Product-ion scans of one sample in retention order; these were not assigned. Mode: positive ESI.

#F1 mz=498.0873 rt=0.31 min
228.018,100; 210.007,71; 246.027,53; 191.996,50; 363.051,39; 154.050,28; 179.996,27; 198.007,23; 345.042,20; 136.039,18

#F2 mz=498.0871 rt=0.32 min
210.007,100; 228.018,99; 191.997,67; 363.050,46; 246.027,45; 154.049,33; 179.997,24; 136.038,23; 327.029,22; 345.042,19

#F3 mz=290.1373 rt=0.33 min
137.046,100; 136.039,25; 114.065,15; 290.134,15; 146.092,14; 151.979,13; 84.080,13; 86.059,11; 132.066,10; 154.050,10

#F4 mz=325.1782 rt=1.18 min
293.056,100; 265.061,51; 249.066,42; 311.066,27; 209.070,12; 196.039,11; 224.034,7; 237.066,6; 193.075,6; 221.070,5

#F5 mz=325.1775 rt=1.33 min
293.056,100; 249.066,41; 265.060,39; 311.067,20; 196.040,13; 221.072,11; 283.072,7; 237.065,6; 267.079,6; 192.069,6

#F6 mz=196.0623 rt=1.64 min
108.044,100; 80.049,78; 136.039,57; 84.961,8; 178.051,8; 81.052,5; 92.050,5; 109.030,5; 81.033,4

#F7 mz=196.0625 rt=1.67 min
108.044,100; 80.049,82; 136.039,32; 109.046,7; 137.041,5; 110.057,4; 65.039,4; 178.049,4; 77.040,3

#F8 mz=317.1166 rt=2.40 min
136.074,100; 91.054,46; 119.049,34; 149.106,8; 137.081,8; 92.057,8; 179.063,7; 221.005,6; 193.025,6; 102.092,5

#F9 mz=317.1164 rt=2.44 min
136.076,100; 91.054,72; 119.048,41; 120.053,11; 137.079,8; 109.066,6; 118.065,5; 92.057,4; 121.064,4; 84.081,4

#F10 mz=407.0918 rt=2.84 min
371.066,100; 389.078,27; 343.074,24; 372.069,24; 327.074,12; 373.072,7; 390.081,7; 345.088,5; 344.076,5; 301.093,5

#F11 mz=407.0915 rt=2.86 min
371.066,100; 389.076,30; 343.071,28; 372.070,23; 327.077,11; 390.080,10; 287.083,6; 373.069,4; 345.084,4; 344.072,4

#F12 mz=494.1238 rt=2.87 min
311.065,100; 293.056,60; 166.048,29; 329.078,25; 312.068,22; 148.039,17; 294.056,10; 120.080,8; 460.100,7; 476.113,7

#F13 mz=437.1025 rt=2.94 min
401.077,100; 419.087,55; 402.078,24; 373.084,19; 420.089,12; 357.086,11; 403.079,7; 374.082,5; 345.094,5; 421.094,4

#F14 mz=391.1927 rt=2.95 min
273.124,100; 245.129,23; 136.074,21; 274.128,16; 291.136,16; 58.959,11; 175.074,10; 173.073,9; 84.043,9; 215.074,8

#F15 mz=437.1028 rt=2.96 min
401.076,100; 419.089,45; 402.079,40; 373.082,30; 357.089,16; 420.090,15; 374.090,12; 120.082,8; 358.083,8; 293.153,7

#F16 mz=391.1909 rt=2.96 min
273.123,100; 391.186,87; 274.126,16; 245.129,14; 291.138,14; 101.061,10; 116.070,8; 187.087,7; 204.068,6; 136.039,6

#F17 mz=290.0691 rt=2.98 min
272.056,100; 201.042,71; 229.036,57; 216.066,55; 244.059,55; 185.048,50; 188.070,34; 173.047,29; 156.044,23; 213.043,21

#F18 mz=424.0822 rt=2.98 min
388.056,100; 406.068,34; 389.061,30; 332.068,14; 407.065,8; 333.077,6; 304.069,5; 360.061,5; 348.062,5; 390.064,4

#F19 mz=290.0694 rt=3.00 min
272.055,100; 244.060,96; 201.042,85; 185.047,80; 216.066,71; 229.039,60; 188.069,38; 213.043,34; 184.039,32; 200.070,32

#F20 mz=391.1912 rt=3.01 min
353.060,100; 273.124,71; 391.186,58; 371.067,33; 305.056,20; 173.072,17; 291.133,16; 354.064,15; 274.127,14; 245.128,14

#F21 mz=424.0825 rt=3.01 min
388.054,100; 406.070,31; 389.063,30; 332.066,21; 304.072,13; 407.068,13; 390.062,10; 347.054,8; 333.067,7; 385.079,7

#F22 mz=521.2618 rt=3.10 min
521.259,100; 470.101,19; 488.112,12; 263.101,7; 120.080,7; 256.095,6; 490.105,6; 438.167,5; 111.045,5; 326.916,5

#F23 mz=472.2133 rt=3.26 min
317.113,100; 299.103,73; 318.117,19; 300.105,9; 138.092,8; 335.123,7; 281.092,6; 124.076,4; 182.079,4

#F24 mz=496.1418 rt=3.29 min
180.065,100; 299.067,80; 162.055,59; 317.077,34; 281.055,25; 120.081,18; 300.073,14; 458.098,12; 181.071,9; 323.067,9

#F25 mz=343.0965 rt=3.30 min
307.072,100; 172.040,47; 146.060,24; 325.081,20; 308.073,18; 86.096,16; 162.053,11; 251.086,8; 120.043,7; 343.095,6

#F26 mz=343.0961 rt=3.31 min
307.071,100; 172.039,44; 325.082,35; 146.060,21; 148.038,20; 308.077,15; 120.044,11; 223.084,11; 145.054,10; 132.044,9

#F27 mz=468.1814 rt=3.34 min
365.078,100; 347.066,45; 383.083,20; 450.169,19; 348.070,19; 366.081,15; 317.113,9; 384.093,7; 86.096,6; 120.079,6

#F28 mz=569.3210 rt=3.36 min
569.314,100; 231.099,4; 86.095,4; 116.070,4; 521.147,3; 185.133,3; 199.184,2; 321.096,2; 213.023,2

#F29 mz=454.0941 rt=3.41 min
400.058,100; 418.069,34; 419.076,19; 401.064,18; 372.067,9; 374.075,8; 435.156,7; 302.089,6; 402.062,6; 420.086,6

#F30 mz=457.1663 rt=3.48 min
299.102,100; 317.114,80; 318.115,13; 300.106,12; 281.088,11; 439.147,8; 421.141,7; 126.090,7; 403.135,6; 403.075,5

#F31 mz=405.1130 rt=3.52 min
369.087,100; 387.097,39; 370.091,26; 325.097,15; 341.092,15; 388.101,12; 371.091,5; 342.096,4; 313.098,4; 285.104,4

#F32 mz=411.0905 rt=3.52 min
374.077,100; 375.063,95; 393.069,70; 392.088,48; 255.113,37; 320.071,31; 138.091,26; 376.065,24; 321.051,18; 273.122,16

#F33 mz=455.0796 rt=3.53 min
419.051,100; 401.042,84; 420.057,32; 402.048,20; 437.061,20; 438.066,16; 393.142,12; 435.155,12; 438.127,11; 417.145,10

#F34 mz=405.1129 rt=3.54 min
369.087,100; 387.097,40; 370.089,27; 341.092,18; 325.097,14; 388.101,10; 342.095,5; 313.097,5; 91.053,4; 371.091,4

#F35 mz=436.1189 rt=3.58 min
400.094,100; 418.100,55; 387.097,46; 405.108,39; 359.102,36; 401.093,25; 401.041,24; 419.106,16; 422.140,15; 372.099,14

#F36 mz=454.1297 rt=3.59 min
418.103,100; 436.114,91; 419.105,37; 437.118,27; 400.091,26; 401.044,13; 344.099,9; 283.076,8; 401.092,8; 419.053,6

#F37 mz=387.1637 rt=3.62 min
180.102,100; 349.121,52; 350.120,13; 367.128,11; 305.129,8; 162.054,8; 138.090,8; 181.102,7; 121.090,5; 166.086,5

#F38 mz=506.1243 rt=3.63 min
470.098,100; 488.109,85; 452.090,48; 471.101,27; 489.110,26; 506.121,23; 453.088,12; 490.115,7; 180.106,6; 472.118,6

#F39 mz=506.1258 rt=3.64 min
470.099,100; 488.107,65; 452.087,43; 471.102,26; 489.110,20; 506.119,19; 453.088,9; 472.112,5; 490.115,5; 160.039,4

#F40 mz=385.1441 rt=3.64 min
349.120,100; 367.130,44; 350.128,24; 180.102,22; 265.063,15; 305.126,12; 321.122,10; 351.124,8; 368.133,7; 306.127,5

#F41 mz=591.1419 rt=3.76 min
573.124,100; 591.139,58; 555.109,48; 574.130,33; 556.115,27; 537.097,13; 575.135,11; 233.157,8; 557.128,8; 180.100,7

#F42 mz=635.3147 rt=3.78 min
343.165,100; 344.170,27; 635.307,22; 467.236,6; 510.222,6; 345.173,4; 511.231,4; 466.229,4; 512.233,3; 468.237,3

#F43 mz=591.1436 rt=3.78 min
573.124,100; 555.118,59; 591.138,43; 574.127,40; 556.115,27; 557.121,16; 575.140,10; 557.204,9; 537.102,8; 472.341,8

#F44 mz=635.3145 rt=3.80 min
343.165,100; 344.170,25; 635.311,19; 467.246,9; 466.230,6; 511.232,6; 510.225,5; 512.233,4; 180.101,4; 345.179,2

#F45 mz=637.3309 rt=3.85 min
344.173,100; 637.323,43; 343.166,37; 345.176,20; 469.257,20; 512.240,14; 470.262,8; 513.241,5; 346.179,3; 468.249,3

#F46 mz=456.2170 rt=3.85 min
313.119,100; 168.101,38; 438.202,33; 331.129,31; 285.124,26; 108.080,19; 295.110,16; 300.111,16; 439.205,12; 314.121,11

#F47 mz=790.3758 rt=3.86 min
347.161,100; 348.165,29; 180.102,27; 444.216,17; 755.113,6; 554.151,6; 772.250,6; 333.160,6; 337.146,6; 519.722,6

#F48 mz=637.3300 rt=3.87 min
344.173,100; 343.165,40; 637.324,40; 345.176,20; 469.258,19; 512.240,13; 180.101,6; 470.261,5; 319.128,4; 513.242,4

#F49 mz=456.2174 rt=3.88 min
313.119,100; 168.102,57; 331.127,35; 456.213,33; 314.122,30; 438.203,27; 142.938,22; 169.104,18; 150.090,17; 285.123,16

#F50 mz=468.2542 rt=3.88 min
344.173,100; 447.094,29; 156.075,27; 345.178,24; 343.164,21; 110.072,19; 468.252,13; 429.082,9; 285.157,8; 393.083,6

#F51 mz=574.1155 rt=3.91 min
538.087,100; 556.101,68; 557.099,32; 520.080,31; 539.091,24; 574.107,20; 521.090,12; 558.113,9; 471.138,8; 453.131,7

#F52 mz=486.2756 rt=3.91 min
361.187,100; 486.270,20; 343.178,18; 362.194,16; 359.190,15; 196.107,11; 360.189,10; 386.054,8; 180.100,8; 385.048,8

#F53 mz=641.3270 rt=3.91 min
180.102,100; 333.062,95; 319.130,17; 181.106,14; 334.062,13; 311.083,11; 305.190,11; 337.143,8; 335.061,8; 602.028,7

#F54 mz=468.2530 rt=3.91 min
345.182,100; 344.174,67; 156.076,20; 110.071,18; 166.084,16; 346.184,16; 285.159,14; 83.086,10; 447.096,8; 343.163,7

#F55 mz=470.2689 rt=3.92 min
345.181,100; 344.173,75; 156.077,34; 110.072,29; 346.181,21; 343.168,14; 285.164,13; 468.313,8; 180.101,8; 468.254,8

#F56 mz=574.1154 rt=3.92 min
538.089,100; 556.097,63; 574.109,34; 520.080,21; 539.087,21; 557.102,16; 341.151,6; 450.728,6; 110.073,6; 301.158,6

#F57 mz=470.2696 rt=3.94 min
345.181,100; 470.265,35; 346.183,27; 344.173,10; 166.086,10; 285.160,6; 180.101,6; 83.085,5; 272.151,5; 126.090,5

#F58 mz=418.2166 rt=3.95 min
294.136,100; 295.138,18; 235.122,13; 249.139,12; 180.102,8; 384.062,7; 120.078,6; 296.138,5; 270.067,4; 280.121,4

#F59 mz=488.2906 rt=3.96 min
474.359,100; 196.109,73; 178.095,20; 475.363,18; 128.069,16; 488.285,13; 180.102,10; 197.112,9; 110.071,9; 415.068,7

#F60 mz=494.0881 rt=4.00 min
323.030,100; 341.038,96; 476.072,43; 305.021,22; 342.041,21; 458.061,13; 324.036,13; 477.073,10; 279.038,9; 306.022,7

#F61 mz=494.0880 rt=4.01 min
341.043,100; 323.029,97; 476.071,43; 305.023,25; 474.356,22; 324.031,21; 475.358,18; 342.043,17; 306.025,13; 458.061,11

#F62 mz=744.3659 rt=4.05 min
303.170,100; 180.101,67; 304.175,19; 444.211,10; 181.104,8; 301.157,5; 729.245,3; 742.247,3; 305.186,3; 705.996,3

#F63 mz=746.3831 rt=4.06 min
303.170,100; 180.101,68; 304.173,19; 444.211,18; 181.104,11; 301.156,3; 644.005,3; 486.122,3; 588.799,3; 746.379,3

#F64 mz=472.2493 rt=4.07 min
180.102,100; 303.173,19; 181.104,16; 347.161,11; 86.096,6; 124.074,5; 199.181,5; 245.188,4; 313.122,4; 379.183,4

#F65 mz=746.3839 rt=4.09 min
180.102,100; 303.171,55; 304.173,15; 181.107,13; 317.116,13; 305.186,10; 442.195,8; 444.214,8; 447.238,4; 172.990,3

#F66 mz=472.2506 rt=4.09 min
180.102,100; 347.162,20; 303.172,16; 181.105,13; 447.103,7; 348.169,7; 108.080,6; 135.041,6; 196.137,6; 139.091,5

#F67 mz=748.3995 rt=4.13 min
180.102,100; 444.212,15; 305.185,14; 181.106,11; 445.216,5; 303.169,4; 306.191,3

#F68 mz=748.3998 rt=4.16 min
180.102,100; 305.186,20; 444.214,16; 181.104,10; 748.394,4; 306.189,4; 303.172,3; 445.210,3

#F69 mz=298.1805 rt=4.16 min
126.090,100; 285.161,70; 83.085,66; 166.086,40; 286.163,27; 180.103,24; 272.156,17; 211.125,16; 271.142,15; 108.079,13

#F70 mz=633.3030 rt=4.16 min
508.210,100; 401.142,64; 633.297,53; 509.223,34; 526.232,25; 613.221,19; 631.231,19; 595.355,17; 383.125,15; 488.143,12

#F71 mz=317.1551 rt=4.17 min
83.085,100; 126.090,56; 242.073,54; 224.058,41; 254.070,41; 236.061,20; 264.119,20; 218.053,19; 315.155,18; 315.077,16

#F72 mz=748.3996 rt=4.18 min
180.102,100; 303.170,55; 304.174,16; 305.184,15; 444.214,14; 181.105,12; 445.217,4; 306.191,3; 124.076,3; 467.241,2

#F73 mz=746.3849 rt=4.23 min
180.102,100; 303.171,25; 305.185,18; 444.214,14; 181.104,10; 306.188,4; 445.221,4; 304.172,4; 317.113,3; 466.233,3

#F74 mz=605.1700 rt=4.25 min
303.170,100; 301.151,88; 566.128,80; 180.103,74; 500.166,58; 529.119,50; 535.226,49; 602.149,46; 328.115,44; 478.197,42

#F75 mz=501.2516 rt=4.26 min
375.165,100; 481.198,54; 180.098,35; 203.042,35; 346.129,33; 345.142,32; 219.072,31; 357.199,30

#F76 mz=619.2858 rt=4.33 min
540.007,100; 477.989,39; 558.018,30; 455.990,16; 393.971,15; 475.993,12; 413.976,10; 541.007,10; 415.972,9; 331.955,7

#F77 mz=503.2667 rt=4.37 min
503.262,100; 485.248,11; 217.168,7; 266.117,5; 269.092,5; 293.181,5; 382.125,5; 124.075,5; 280.107,4; 254.055,4

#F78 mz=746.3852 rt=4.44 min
746.376,100; 744.360,53; 547.262,16; 301.157,15; 180.103,14; 454.198,13; 469.257,10; 275.174,10; 591.317,10; 455.208,9

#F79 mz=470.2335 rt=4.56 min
301.155,100; 302.157,21; 273.160,17; 301.207,7; 429.100,7; 121.068,6; 179.105,6; 327.234,6; 186.101,6; 242.131,6

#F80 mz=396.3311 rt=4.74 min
396.326,100; 329.970,5

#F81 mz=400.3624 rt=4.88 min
400.358,100; 398.344,24; 98.095,4; 160.923,2; 133.974,2; 170.941,1; 197.119,1

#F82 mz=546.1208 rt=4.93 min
510.093,100; 528.103,72; 492.083,32; 511.096,31; 546.114,22; 529.106,20; 493.085,9; 331.070,7; 464.089,6; 349.084,6

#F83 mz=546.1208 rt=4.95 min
510.093,100; 528.103,70; 492.083,33; 511.096,31; 546.115,24; 529.107,21; 493.088,10; 331.072,9; 464.088,7; 512.099,6

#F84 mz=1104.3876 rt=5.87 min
483.342,100; 644.009,68; 484.351,26; 501.362,10; 645.017,8; 394.324,5; 744.958,5

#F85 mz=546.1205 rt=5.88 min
510.088,100; 528.106,89; 483.341,50; 530.284,49; 355.266,47; 492.079,37; 493.084,32; 546.115,31; 390.885,27; 223.095,26

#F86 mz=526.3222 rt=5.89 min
309.259,100; 355.265,38; 145.100,35; 337.255,35; 310.262,24; 356.271,18; 215.180,17; 199.147,15; 483.342,15; 149.131,15

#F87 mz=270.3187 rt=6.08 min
270.315,100; 186.222,51; 102.128,10; 187.226,4; 84.960,3; 140.917,3

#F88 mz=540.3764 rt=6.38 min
166.050,100; 148.038,43; 136.921,11; 167.051,7; 80.947,7; 178.893,5; 109.104,5

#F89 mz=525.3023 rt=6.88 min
507.286,100; 489.277,80; 508.293,35; 490.280,30; 509.291,11; 491.289,6; 461.284,4

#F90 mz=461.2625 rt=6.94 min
451.272,100; 433.264,88; 415.253,70; 397.243,55; 434.270,33; 416.256,29; 452.276,17; 398.248,15; 165.092,8; 105.070,7

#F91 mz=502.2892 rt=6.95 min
451.273,100; 433.264,51; 415.252,41; 452.277,28; 397.243,20; 434.267,17; 398.244,12; 416.257,11; 435.276,5; 417.259,4

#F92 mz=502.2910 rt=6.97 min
451.273,100; 415.252,55; 433.264,55; 452.280,22; 397.242,21; 434.265,14; 416.253,13; 399.245,5; 398.243,5; 435.259,4

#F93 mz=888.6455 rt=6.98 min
494.327,100; 512.337,55; 495.329,40; 513.338,22; 341.284,17; 496.334,7; 420.140,3; 342.286,3; 154.050,2; 343.296,2

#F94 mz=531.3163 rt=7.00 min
494.327,100; 522.306,30; 495.331,28; 341.285,21; 516.309,16; 513.298,13; 513.796,12; 163.147,11; 323.275,11; 496.340,11

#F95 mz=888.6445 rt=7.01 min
494.326,100; 512.338,58; 513.340,29; 495.326,26; 341.290,10; 342.290,7; 675.224,6; 496.332,6; 323.273,6

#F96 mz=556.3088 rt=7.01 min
556.301,100; 512.310,15; 513.304,10; 530.334,4; 97.102,3; 131.073,3

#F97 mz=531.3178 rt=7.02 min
494.325,100; 495.335,27; 341.284,25; 513.301,21; 323.273,17; 516.310,15; 522.303,14; 496.326,12; 514.310,12; 529.311,12

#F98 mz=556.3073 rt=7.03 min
556.301,100; 512.308,20; 300.090,4; 71.982,4; 535.274,4; 553.282,4; 513.314,4; 530.321,4

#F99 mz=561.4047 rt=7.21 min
561.399,100; 189.090,23; 109.101,3; 186.992,3; 358.820,3

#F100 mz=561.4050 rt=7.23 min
561.400,100; 189.089,33; 161.054,6; 559.376,5

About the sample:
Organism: Homo sapiens
Acquired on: maXis
Preparation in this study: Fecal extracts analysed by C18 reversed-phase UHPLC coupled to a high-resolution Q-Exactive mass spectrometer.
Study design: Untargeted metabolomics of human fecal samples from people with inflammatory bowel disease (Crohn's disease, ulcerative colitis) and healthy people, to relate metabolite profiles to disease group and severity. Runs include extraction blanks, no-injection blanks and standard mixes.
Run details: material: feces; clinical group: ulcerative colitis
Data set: IBD Severity Part 2 Human Samples
Keywords: Human, IBD, Fecal, Serum
